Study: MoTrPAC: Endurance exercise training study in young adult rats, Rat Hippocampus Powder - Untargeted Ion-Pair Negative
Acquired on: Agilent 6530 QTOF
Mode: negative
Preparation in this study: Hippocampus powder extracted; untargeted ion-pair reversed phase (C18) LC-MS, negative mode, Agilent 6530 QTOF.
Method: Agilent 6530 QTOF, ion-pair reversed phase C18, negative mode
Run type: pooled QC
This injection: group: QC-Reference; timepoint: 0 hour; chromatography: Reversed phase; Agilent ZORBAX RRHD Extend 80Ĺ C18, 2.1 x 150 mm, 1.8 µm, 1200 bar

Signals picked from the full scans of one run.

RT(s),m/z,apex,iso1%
983,981.954,6.9e2,-
984,589.520,1.2e3,-
984,495.302,9.4e2,-
984,568.314,8.7e2,-
984,975.895,8.5e2,72
984,826.018,8.1e2,-
985,611.504,2.5e3,57
985,474.245,2.0e3,-
985,443.249,1.3e3,-
985,506.245,1.2e3,-
985,910.995,1.1e3,-
985,477.219,9.7e2,-
985,1083.723,9.6e2,-
985,844.542,9.1e2,-
985,913.768,9.1e2,-
985,696.480,8.1e2,-
985,496.309,8.0e2,-
985,578.382,6.8e2,-
986,596.392,2.1e3,-
986,684.348,1.3e3,-
986,830.627,1.3e3,-
986,467.288,1.0e3,-
986,472.263,9.6e2,-
986,1151.911,9.0e2,-
986,998.747,9.0e2,-
986,680.971,7.8e2,-
986,1039.020,7.8e2,-
987,939.277,1.0e3,-
987,1109.234,7.1e2,-
987,468.286,7.0e2,-
988,913.586,1.5e3,53
988,854.302,9.7e2,-
988,357.282,7.5e2,-
988,1088.976,6.8e2,-
989,419.238,1.0e3,-
989,1082.721,8.0e2,-
989,828.791,7.9e2,-
989,1005.004,7.9e2,-
989,597.398,7.6e2,-
989,1004.003,6.9e2,-
989,769.323,6.9e2,-
990,401.899,2.5e3,-
990,354.226,2.1e3,-
990,351.252,1.9e3,-
990,1165.926,1.0e3,-
990,633.042,8.9e2,-
990,1101.714,7.2e2,-
990,1071.194,7.1e2,-
991,433.254,1.3e3,-
991,436.228,9.8e2,-
991,929.111,9.5e2,-
992,1124.207,1.0e3,-
992,352.250,8.8e2,-
993,843.574,1.5e3,-
993,867.535,9.3e2,-
993,491.321,8.8e2,-
993,915.096,7.9e2,-
993,937.580,7.4e2,-
993,844.551,6.8e2,-
993,936.525,6.7e2,-
994,877.567,2.5e3,-
994,953.042,1.9e3,-
994,748.486,1.4e3,-
994,920.024,8.0e2,-
995,1047.516,1.5e3,-
995,572.318,9.9e2,-
995,760.584,9.5e2,-
995,871.568,8.3e2,-
995,1168.699,8.0e2,-
995,885.613,8.0e2,-
995,742.654,7.8e2,-
995,869.066,7.1e2,-
996,459.328,1.5e3,-
996,377.268,8.8e2,-
996,618.302,7.4e2,-
996,1048.503,7.2e2,-
997,295.264,1.8e3,-
997,494.330,1.6e3,34
997,886.582,1.3e3,-
997,410.162,1.1e3,-
997,932.500,1.1e3,-
997,852.532,1.0e3,-
997,380.242,9.6e2,-
998,571.374,1.1e3,60
998,492.326,1.1e3,-
998,572.311,9.4e2,-
998,873.575,9.1e2,-
998,495.139,8.4e2,-
998,835.521,8.3e2,56
998,919.023,7.7e2,-
998,706.549,6.9e2,-
998,1139.675,6.7e2,-
999,748.567,8.3e2,-
999,856.494,7.7e2,53
999,750.071,7.1e2,-
1000,568.396,9.1e2,-
1000,1017.479,7.9e2,-
1000,1050.480,7.7e2,-
1000,775.587,6.9e2,-
1001,880.530,1.1e3,61
1001,825.601,8.8e2,-
1001,481.124,8.6e2,-
1001,1021.498,7.6e2,-
1002,390.000,8.5e2,-
1002,1102.458,7.2e2,-
1003,851.540,1.8e3,-
1003,556.982,1.2e3,-
1003,963.486,9.8e2,-
1003,963.544,9.0e2,-
1004,820.593,1.4e3,-
1004,845.554,9.5e2,-
1005,1146.202,2.4e3,44
1005,931.538,1.0e3,-
1005,1133.445,9.9e2,-
1005,511.019,8.5e2,-
1005,748.595,8.4e2,-
1006,544.281,2.5e3,41
1006,763.543,2.3e3,-
1006,112.986,1.1e3,-
1006,933.533,9.5e2,-
1006,992.522,8.3e2,-
1006,801.611,7.1e2,-
1007,847.520,1.8e3,-
1008,885.601,1.4e3,-
1008,718.339,1.2e3,-
1008,595.995,8.8e2,-
1008,495.305,7.9e2,-
1008,559.958,7.3e2,-
1009,768.526,1.6e3,-
1009,755.302,7.9e2,-
1009,1049.477,7.6e2,-
1009,908.553,7.3e2,-
1010,283.265,2.0e3,-
1010,496.309,1.1e3,-
1010,932.512,9.4e2,-
1010,638.985,8.6e2,-
1010,863.569,8.0e2,-
1010,642.337,7.9e2,-
1010,516.967,7.0e2,-
1011,750.544,2.1e3,-
1011,747.330,1.3e3,-
1011,641.959,9.4e2,-
1011,387.026,8.9e2,-
1011,590.393,8.4e2,-
1011,712.619,7.2e2,-
1011,920.530,6.8e2,-
1012,662.352,2.2e3,-
1012,832.306,1.3e3,-
1012,917.286,1.1e3,-
1012,963.523,1.0e3,-
1012,965.505,9.0e2,-
1012,748.583,9.0e2,-
1012,491.324,8.9e2,-
1012,659.377,8.1e2,-
1012,1106.472,7.8e2,-
1012,1013.510,7.1e2,-
1012,680.972,7.0e2,-
1013,890.590,1.3e3,-
1013,494.328,1.3e3,-
1013,747.613,1.1e3,-
1013,932.574,7.9e2,-
1013,1002.262,7.8e2,-
1014,747.569,1.5e3,-
1014,777.580,7.4e2,-
1014,377.189,7.3e2,-
1015,613.383,1.7e3,-
1015,1048.471,1.4e3,-
1015,484.276,1.4e3,-
1015,610.408,1.2e3,-
1015,1077.498,8.4e2,-
1015,698.359,7.3e2,-
1016,794.583,2.3e3,-
1016,867.588,1.7e3,-
1016,706.552,1.3e3,-
1016,929.537,1.0e3,-
1016,861.566,8.1e2,-
1016,513.992,7.4e2,-
1016,758.653,7.2e2,-
1016,891.589,7.1e2,-
1016,1134.449,6.9e2,-
1016,598.971,6.8e2,-
1017,1030.654,8.6e2,-
1017,736.055,8.2e2,-
1017,959.617,7.6e2,-
1018,963.543,8.5e2,-
1019,832.666,1.1e3,-
1019,432.231,9.1e2,-
1020,760.576,1.9e3,-
1020,431.225,1.8e3,-
1020,620.200,1.7e3,-
1020,533.251,1.3e3,-
1020,611.277,1.2e3,-
1020,359.294,9.9e2,-
1020,639.401,8.4e2,-
1020,1098.484,8.3e2,-
1021,1014.841,1.4e3,-
1022,465.175,2.3e3,-
1022,652.502,2.3e3,-
1022,756.500,2.3e3,73
1022,614.252,2.0e3,-
